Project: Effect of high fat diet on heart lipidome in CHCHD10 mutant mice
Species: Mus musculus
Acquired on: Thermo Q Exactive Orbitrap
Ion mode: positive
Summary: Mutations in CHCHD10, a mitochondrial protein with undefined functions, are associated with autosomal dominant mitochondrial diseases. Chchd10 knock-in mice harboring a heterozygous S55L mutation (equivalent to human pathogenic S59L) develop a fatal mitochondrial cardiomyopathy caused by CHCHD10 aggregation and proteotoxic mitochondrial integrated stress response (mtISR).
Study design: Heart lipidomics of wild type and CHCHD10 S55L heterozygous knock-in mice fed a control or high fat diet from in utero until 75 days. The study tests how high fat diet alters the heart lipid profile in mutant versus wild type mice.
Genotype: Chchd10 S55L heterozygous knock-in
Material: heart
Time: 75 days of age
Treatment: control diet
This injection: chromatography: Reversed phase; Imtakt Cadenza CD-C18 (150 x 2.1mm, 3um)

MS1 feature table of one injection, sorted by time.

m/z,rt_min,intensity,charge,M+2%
338.3412,17.80,6.8e5,-,-
496.5440,17.80,5.8e5,-,-
812.4997,17.82,1.7e6,-,-
764.5544,17.84,1.4e6,-,-
807.6039,17.84,8.4e5,-,-
591.5338,17.86,2.2e6,1,-
755.5420,17.86,1.5e6,-,-
750.6016,17.86,1.0e6,-,-
832.5846,17.88,2.9e6,1,-
873.5573,17.93,2.0e6,-,-
341.3044,17.93,8.3e5,-,-
911.5636,17.95,3.9e6,1,-
625.5190,17.97,2.7e6,1,-
834.4467,17.99,3.0e6,-,-
577.5181,17.99,2.0e6,-,-
863.6254,17.99,1.6e6,-,-
801.5640,17.99,1.4e6,-,-
692.5230,18.01,3.6e6,1,-
819.5742,18.01,1.1e6,-,-
536.1646,18.03,4.6e6,-,-
800.5558,18.03,1.6e6,-,-
892.6555,18.03,1.4e6,-,-
858.5859,18.05,4.2e6,-,-
780.5893,18.05,4.1e6,1,-
570.5469,18.05,2.9e6,1,-
538.1621,18.05,1.0e6,-,-
765.5255,18.05,1.0e6,-,-
755.6201,18.05,7.1e5,-,-
872.5525,18.07,4.7e6,-,-
733.5472,18.07,2.7e6,-,-
788.5138,18.07,2.4e6,-,-
703.5756,18.07,8.6e5,-,-
814.5305,18.09,3.5e6,1,-
651.5339,18.09,2.0e6,1,-
796.5249,18.09,7.9e5,-,-
732.5494,18.09,7.1e5,-,-
371.3150,18.11,3.8e6,-,-
627.5328,18.11,2.1e6,1,-
531.4067,18.11,1.8e6,1,-
602.5228,18.11,7.1e5,-,-
580.4932,18.11,4.0e5,-,-
718.5345,18.12,1.4e6,-,-
552.6338,18.12,6.9e5,-,-
704.5205,18.14,1.5e6,1,-
762.4828,18.14,1.5e6,-,-
844.6174,18.14,1.3e6,1,-
782.6024,18.14,1.2e6,-,-
806.6037,18.16,2.9e6,-,-
719.6043,18.16,1.3e6,-,-
391.2833,18.16,1.0e6,-,-
762.5453,18.18,3.4e6,-,-
583.5079,18.18,2.5e6,1,-
849.6173,18.18,1.9e6,-,-
484.2816,18.18,1.2e6,-,-
825.6466,18.18,1.2e6,-,-
547.3983,18.18,9.9e5,-,-
770.5072,18.18,8.8e5,-,-
757.6208,18.20,2.8e6,-,-
700.5278,18.20,1.1e6,-,-
763.5444,18.22,3.0e6,-,-
735.4831,18.22,2.0e6,-,-
674.5113,18.22,1.6e6,-,-
675.5141,18.22,1.2e6,-,-
609.5223,18.26,2.0e6,-,-
819.5714,18.26,1.5e6,-,-
758.6231,18.26,1.5e6,-,-
610.5265,18.28,1.4e6,-,-
512.5299,18.32,4.2e6,-,-
495.5259,18.32,2.1e6,-,-
530.5404,18.34,3.3e6,-,-
932.6189,18.34,2.5e6,-,-
863.6328,18.41,3.3e6,-,-
848.5552,18.43,4.5e6,-,-
806.5658,18.45,1.1e6,-,-
1087.7359,18.47,4.0e6,1,-
627.5326,18.47,1.8e6,-,-
631.5651,18.49,4.6e6,1,-
908.6204,18.49,3.8e6,-,-
706.5740,18.49,2.3e6,-,-
868.6506,18.49,8.7e5,-,-
893.6709,18.51,5.0e6,1,-
891.5933,18.51,3.0e6,-,-
369.3511,18.51,2.6e6,-,-
852.5730,18.51,2.2e6,-,-
742.5717,18.51,2.1e6,-,-
830.5056,18.51,1.7e6,-,-
550.6276,18.51,7.6e5,-,-
794.6378,18.53,1.5e6,-,-
632.5230,18.55,3.0e6,-,-
383.3302,18.55,2.6e6,-,-
866.5848,18.56,1.8e6,-,-
651.5032,18.60,4.0e6,-,-
579.5356,18.72,1.9e6,-,-
702.5451,18.77,4.0e6,1,-
802.5712,18.77,3.4e6,1,-
725.5266,18.77,1.9e6,-,-
728.5554,18.79,4.4e6,1,-
772.5231,18.79,3.4e6,-,-
764.5604,18.79,2.4e6,-,-
767.5386,18.79,1.3e6,-,-
740.5211,18.83,2.7e6,-,-
756.5489,18.83,2.7e6,1,-
682.5383,18.83,2.6e6,-,-
531.5471,18.83,1.2e6,-,-
782.5677,18.85,3.4e6,-,-
736.5748,18.85,2.5e6,-,-
785.5874,18.85,2.3e6,-,-
792.5835,18.85,2.0e6,-,-
888.6447,18.85,1.7e6,-,-
732.6082,18.87,3.6e6,-,-
784.6624,18.89,2.2e6,1,-
855.6567,18.91,3.0e6,1,-
806.5079,18.91,2.2e6,1,-
806.6014,18.91,1.3e6,-,-
869.6708,18.93,5.1e6,1,16
821.5857,18.93,1.4e6,-,-
738.5430,18.95,5.0e6,1,-
1048.8230,18.95,1.7e6,-,-
820.5814,18.95,1.5e6,-,-
628.5133,18.95,1.4e6,-,-
653.5499,18.98,2.7e6,-,-
934.6349,19.00,2.0e6,-,-
804.5880,19.00,2.0e6,-,-
657.5798,19.02,2.1e6,-,-
750.5896,19.02,1.9e6,-,-
858.5962,19.04,3.1e6,1,-
773.5867,19.04,2.9e6,-,-
700.5253,19.04,1.3e6,-,-
850.5715,19.06,2.6e6,1,-
728.6013,19.06,1.7e6,-,-
777.6446,19.08,1.4e6,-,-
792.6253,19.10,4.5e6,1,-
793.5901,19.10,6.4e5,-,-
866.5872,19.12,2.0e6,-,-
832.5822,19.12,1.2e6,-,-
818.6033,19.12,1.1e6,-,-
829.6764,19.14,2.2e6,1,-
744.6605,19.14,1.4e6,-,-
790.5613,19.18,1.3e6,-,-
831.6532,19.20,2.5e6,1,-
765.5615,19.20,1.3e6,-,-
782.5110,19.21,2.9e6,-,-
842.5865,19.21,1.7e6,1,-
547.4720,19.21,1.7e6,-,-
766.5700,19.21,1.6e6,1,-
775.5447,19.21,1.6e6,-,-
786.5020,19.21,1.4e6,-,-
548.4742,19.21,1.1e6,-,-
523.6003,19.21,9.2e5,-,-
754.6172,19.21,6.8e5,-,-
635.5385,19.23,2.3e6,1,-
877.6760,19.23,1.7e6,-,-
611.5398,19.23,1.3e6,-,-
391.2836,19.23,1.0e6,-,-
508.2815,19.23,8.6e5,-,-
285.2422,19.23,8.2e5,-,-
523.5194,19.23,8.1e5,-,-
714.5430,19.25,1.7e6,1,-
526.2922,19.25,7.5e5,-,-
385.2731,19.25,7.1e5,-,-
1004.7948,19.27,3.0e6,1,-
522.5967,19.27,2.1e6,-,-
783.5118,19.27,1.7e6,-,-
814.5152,19.27,1.2e6,-,-
888.6460,19.29,3.0e6,1,-
774.5431,19.29,2.8e6,-,-
684.5551,19.29,2.0e6,1,-
798.5976,19.29,1.3e6,1,-
792.5851,19.29,1.1e6,-,-
849.6548,19.29,8.0e5,-,-
531.4072,19.31,2.6e6,-,-
727.5468,19.31,1.3e6,-,-
868.6033,19.31,1.1e6,-,-
372.3186,19.31,1.0e6,-,-
848.6492,19.31,7.6e5,-,-
389.3045,19.31,2.8e5,-,-
801.6950,19.33,1.3e6,-,-
824.5542,19.33,1.1e6,-,-
586.5205,19.33,1.0e6,-,-
311.2576,19.33,3.8e5,-,-
564.5339,19.35,4.5e6,1,-
876.5856,19.35,1.9e6,-,-
610.5296,19.35,1.6e6,-,-
884.6134,19.35,1.3e6,-,-
790.5326,19.35,1.1e6,-,-
550.6281,19.35,9.4e5,-,-
591.4974,19.37,1.0e6,-,-
1178.7612,19.37,9.2e5,-,-
838.5646,19.39,4.2e6,-,-
812.7162,19.39,1.6e6,-,-
812.5506,19.41,3.0e6,-,-
813.5376,19.41,2.1e6,-,-
337.2729,19.43,2.9e6,-,-
895.6904,19.43,2.4e6,1,-
765.5633,19.43,1.8e6,-,-
804.5857,19.43,1.6e6,-,-
690.5762,19.43,1.6e6,1,-
812.5128,19.43,1.4e6,-,-
850.5714,19.43,1.3e6,-,-
632.5231,19.43,6.0e5,-,-
890.6599,19.44,9.8e5,-,-
881.6741,19.44,9.4e5,1,-
629.5489,19.46,4.1e6,1,-
573.4872,19.46,1.7e6,1,-
706.5383,19.46,7.0e5,-,-
524.5760,19.48,3.9e6,1,-
832.5205,19.48,2.6e6,1,-
910.6348,19.48,1.1e6,-,-
613.5553,19.48,1.0e6,-,-
846.6345,19.48,9.7e5,-,-
758.6020,19.48,9.6e5,-,-
743.6127,19.48,8.0e5,-,-
748.5250,19.48,2.5e5,-,-
808.5219,19.50,1.0e6,-,-
720.5529,19.50,5.8e5,-,-
876.6452,19.52,2.9e6,1,-
633.5795,19.52,1.3e6,-,-
532.4105,19.52,8.6e5,-,-
551.6302,19.52,3.0e5,-,-
639.4956,19.54,2.1e6,-,-
716.5948,19.54,1.8e6,-,-
655.4677,19.54,1.3e6,1,-
776.6081,19.54,9.0e5,-,-
740.5581,19.54,6.7e5,-,-
338.2761,19.54,5.0e5,-,-
819.5678,19.54,3.9e5,-,-
960.7680,19.56,3.1e6,1,-
685.4353,19.56,1.5e6,1,-
707.4897,19.56,1.2e6,-,-
848.2707,19.56,1.1e6,-,-
736.5429,19.58,5.0e6,1,14
723.5087,19.58,3.9e6,1,-
1169.7366,19.58,3.5e6,1,28
708.5104,19.58,3.4e6,-,-
918.6832,19.58,2.6e6,-,-
722.5298,19.58,1.7e6,-,-
607.3898,19.58,1.5e6,-,-
804.5486,19.58,1.4e6,-,-
388.3411,19.58,7.0e5,-,-
801.5588,19.60,1.4e6,-,-
749.5676,19.60,1.0e6,-,-
473.3979,19.64,3.5e6,1,-
490.4248,19.64,2.3e6,-,-
827.5736,19.69,3.1e6,-,-
844.6061,19.71,2.8e6,-,-
742.6115,19.71,2.1e6,-,-
889.7322,19.71,1.7e6,-,-
799.6048,19.73,2.6e6,2,-
826.5719,19.77,5.0e6,-,-
781.6227,19.77,4.9e6,1,-
828.5720,19.79,1.1e6,-,-
540.5334,19.79,9.5e5,-,-
814.5673,19.81,3.3e6,-,-
655.5643,19.81,2.4e6,1,-
842.5634,19.81,1.5e6,-,-
755.5779,19.83,4.8e6,-,-
818.5621,19.83,4.8e6,1,-
791.5799,19.85,1.6e6,-,-
629.5485,19.85,1.3e6,-,-
750.5387,19.87,2.8e6,-,-
734.6035,19.87,2.1e6,1,-
641.5131,19.87,1.2e6,-,-
869.6086,19.87,8.6e5,-,-
660.5546,19.89,3.7e6,1,18
916.7440,19.89,3.0e6,1,-
860.6122,19.89,1.0e6,-,-
721.5924,19.89,9.2e5,-,-
868.6043,19.89,8.6e5,-,-
313.2730,19.89,7.2e5,-,-
552.5340,19.89,6.7e5,-,-
849.6185,19.89,6.2e5,-,-
575.4899,19.90,2.1e6,1,-
815.5704,19.90,2.0e6,-,-
282.2785,19.90,1.6e6,-,-
815.6971,19.90,1.4e6,-,-
828.5731,19.90,7.7e5,-,-
281.2942,19.90,5.8e5,-,-
834.5401,19.90,5.7e5,-,-
1074.0614,19.92,3.5e6,1,37
833.6501,19.92,3.2e6,1,-
610.6240,19.92,2.5e6,1,-
1096.0430,19.92,1.7e6,1,-
596.6082,19.92,1.6e6,1,-
663.4945,19.92,1.4e6,1,-
534.5238,19.92,1.2e6,-,-
766.5348,19.92,1.1e6,-,-
595.5867,19.92,1.0e6,-,-
969.7358,19.92,1.0e6,-,-
793.6538,19.92,9.8e5,-,-
745.6197,19.92,5.5e5,-,-
783.6255,19.92,5.2e5,-,-
824.5537,19.92,4.4e5,-,-
582.5934,19.94,2.0e6,1,-
581.5717,19.94,1.8e6,-,-
872.6846,19.94,9.3e5,-,-
610.1832,19.94,7.1e5,-,-
775.5448,19.94,5.5e5,-,-
679.4691,19.94,5.2e5,-,-
692.6410,19.94,5.1e5,-,-
603.5339,19.94,4.6e5,-,-
874.6260,19.94,4.6e5,-,-
804.5886,19.96,4.4e6,1,18
876.6443,19.96,1.2e6,1,-
724.5626,19.96,9.6e5,1,-
895.5722,19.96,8.3e5,-,-
847.6390,19.96,5.2e5,-,-
803.5713,19.96,5.1e5,-,-
861.6176,19.96,4.5e5,-,-
778.6226,19.96,4.3e5,-,-
818.6402,19.98,4.2e6,1,-
921.5901,19.98,1.1e6,-,-
689.5096,19.98,8.2e5,-,-
767.5396,19.98,6.6e5,-,-
824.1055,19.98,5.4e5,-,-
904.5992,19.98,4.7e5,-,-
870.6150,19.98,3.9e5,-,-
798.5371,19.98,3.5e5,-,-
794.6497,19.98,3.4e5,-,-
844.6422,20.00,3.8e6,1,-
835.6014,20.00,2.5e6,-,-
734.5680,20.00,1.9e6,1,-
622.5395,20.00,9.4e5,1,-
774.5417,20.00,9.2e5,-,-
848.6128,20.00,6.1e5,-,-
611.1845,20.00,4.0e5,-,-
724.5249,20.00,3.7e5,-,-
627.5339,20.00,3.4e5,-,-
830.5632,20.02,1.2e6,1,-
822.5369,20.02,5.7e5,-,-
1187.7570,20.02,4.9e5,-,-
1155.7990,20.04,3.6e6,1,37
704.5938,20.04,1.4e6,1,-
1177.7792,20.04,1.1e6,1,-
780.6265,20.04,1.1e6,-,-
751.5622,20.04,9.2e5,-,-
579.5539,20.04,6.8e5,-,-
526.4309,20.04,3.3e5,-,-
731.5766,20.06,2.9e6,1,-
874.6667,20.06,1.5e6,1,-
742.5359,20.06,1.4e6,1,-
599.5029,20.06,1.0e6,-,-
560.5391,20.06,9.3e5,1,-
578.5503,20.06,9.1e5,-,-
1025.7367,20.06,8.2e5,1,-
540.5331,20.06,6.6e5,-,-
730.6097,20.06,6.2e5,-,-
579.5334,20.06,5.8e5,-,-
637.5555,20.06,5.4e5,-,-
855.6554,20.06,4.6e5,-,-
732.5499,20.06,4.5e5,-,-
612.1809,20.06,3.3e5,-,-
609.5273,20.06,3.2e5,-,-
890.6615,20.08,3.6e6,1,-
785.5895,20.08,2.0e6,-,-
793.6135,20.08,1.3e6,-,-
768.5870,20.08,1.1e6,-,-
794.6058,20.08,9.2e5,-,-
710.5696,20.08,6.5e5,1,-
731.6083,20.08,6.1e5,-,-
807.5721,20.08,6.0e5,-,-
771.6352,20.08,4.6e5,-,-
736.5434,20.08,4.1e5,-,-
723.5101,20.08,3.8e5,-,-
791.5387,20.10,8.7e5,-,-
849.6163,20.10,3.6e5,-,-
1163.7485,20.10,3.4e5,1,-
1189.7638,20.14,4.6e6,1,26
798.5921,20.14,3.7e6,1,-
788.6737,20.14,2.4e6,-,-
847.6899,20.14,1.7e6,1,-
670.5598,20.14,7.7e5,1,-
806.5665,20.14,7.4e5,-,-
1180.7757,20.14,6.4e5,-,-
836.5429,20.14,4.2e5,-,-
848.6509,20.16,4.7e6,1,-
784.5251,20.16,3.2e6,1,24
766.5747,20.16,2.6e6,-,-
823.6027,20.16,2.6e6,-,-
337.2730,20.16,1.1e6,-,-
1134.7876,20.16,7.6e5,1,-
600.5063,20.16,5.0e5,-,-
718.5714,20.16,4.4e5,-,-
819.5687,20.17,8.3e5,-,-
728.6003,20.17,5.1e5,-,-
338.3411,20.17,4.9e5,-,-
802.4880,20.17,3.0e5,-,-
716.5577,20.19,1.2e6,1,-
886.6269,20.19,1.1e6,1,-
878.6599,20.19,7.9e5,-,-
792.5884,20.19,7.1e5,-,-
846.6670,20.19,5.9e5,-,-
932.7025,20.19,5.3e5,-,-
832.6546,20.19,4.6e5,-,-
708.5079,20.19,4.3e5,-,-
830.5199,20.19,3.4e5,-,-
799.6041,20.21,1.2e6,-,-
878.6038,20.21,5.9e5,1,-
614.5538,20.21,4.4e5,-,-
862.6284,20.23,4.9e6,1,-
872.7163,20.23,1.6e6,1,19
